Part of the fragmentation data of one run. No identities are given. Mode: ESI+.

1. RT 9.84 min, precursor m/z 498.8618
# Large, 25-100%
226.9538 / 294.9344 / 362.9286
# Medium, 5-25%
75.9645 / 158.9652 / 191.8531 / 226.9915 / 251.0511 / 257.1061 / 270.9821 / 373.1157 / 430.9319 / 496.3098 / 497.3167

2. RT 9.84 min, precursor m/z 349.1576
# Large, 25-100%
126.9887 / 160.1334 / 218.1835 / 333.1134 / 347.0464 / 347.1659
# Medium, 5-25%
245.9787

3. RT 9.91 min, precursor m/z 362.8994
# Large, 25-100%
226.9527
# Medium, 5-25%
83.0564 / 122.0970 / 158.1729 / 158.9647 / 227.9371 / 227.9611 / 286.8169 / 291.7888 / 294.9335 / 315.1417 / 361.1413 / 361.1971 / 361.2766

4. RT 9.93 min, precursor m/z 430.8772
# Large, 25-100%
226.9537 / 294.9319 / 362.9296
# Medium, 5-25%
98.0930 / 259.1044 / 271.0947 / 292.9559 / 296.8995 / 299.2976 / 345.1402 / 365.9285 / 415.2522 / 428.3003 / 429.3127

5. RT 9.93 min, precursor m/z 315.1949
# Large, 25-100%
135.0070 / 145.8593 / 179.1203 / 215.8941 / 240.8903 / 249.7728 / 255.1478 / 269.0214 / 278.7990 / 296.2073 / 313.2016 / 313.2200 / 313.2476
# Medium, 5-25%
305.0605

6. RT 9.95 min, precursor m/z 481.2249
# Large, 25-100%
201.0707 / 265.8032 / 315.2124 / 316.0078 / 364.8901 / 371.7988 / 393.2057 / 432.8802 / 439.1419 / 446.2890 / 469.0672 / 478.2909 / 478.7011 / 479.2520

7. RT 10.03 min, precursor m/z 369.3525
# Large, 25-100%
296.2212 / 311.9355 / 324.3253 / 325.3260 / 327.2036 / 367.2508
# Medium, 5-25%
112.8529 / 119.0903 / 222.9358 / 249.8988 / 263.1207 / 328.1929 / 335.6648 / 367.3004

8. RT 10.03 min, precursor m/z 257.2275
# Large, 25-100%
113.0813 / 115.9710 / 167.1435 / 175.1505 / 185.0192 / 198.9180 / 223.2033 / 234.1315 / 236.1026 / 237.1801 / 237.2230 / 239.1640 / 240.2330 / 254.9572

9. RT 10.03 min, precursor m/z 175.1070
# Large, 25-100%
112.0898 / 116.0824 / 134.1068 / 139.9720 / 158.0929 / 159.0798 / 160.0908 / 160.1160 / 171.1262 / 173.0776

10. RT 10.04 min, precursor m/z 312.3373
# Large, 25-100%
90.0055 / 143.1064 / 161.0995 / 169.8945 / 178.0540 / 212.8961 / 252.9404 / 253.2950 / 284.2011 / 288.0788 / 290.8516 / 293.1843 / 300.7213 / 310.2613

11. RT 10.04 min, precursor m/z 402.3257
# Large, 25-100%
119.0925 / 171.1210 / 175.0610 / 238.0635 / 275.8896 / 281.2500 / 283.2625 / 311.2979 / 316.1389 / 343.8035 / 385.3459
# Medium, 5-25%
284.2578 / 285.0236 / 398.7496

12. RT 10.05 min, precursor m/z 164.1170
# Large, 25-100%
122.0641 / 131.0278 / 134.1000 / 146.0999 / 147.1022 / 162.0937 / 162.1255
# Medium, 5-25%
120.0805

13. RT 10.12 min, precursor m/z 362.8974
# Large, 25-100%
158.9612 / 226.9447 / 361.0959 / 361.1238
# Medium, 5-25%
144.0233 / 147.0865 / 159.9560 / 168.7924 / 294.9196 / 315.1292 / 361.0315 / 361.1060
# Small, 0-5%
157.0724

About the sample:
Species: Homo sapiens
Mass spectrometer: maXis
Preparation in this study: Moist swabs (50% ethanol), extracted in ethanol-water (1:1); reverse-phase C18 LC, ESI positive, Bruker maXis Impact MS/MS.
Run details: clinical group: healthy; extract: ethanol-water (1:1); method: electrospray ionization (positive), C18 reverse phase, maXis Impact; material: skin swab
Study: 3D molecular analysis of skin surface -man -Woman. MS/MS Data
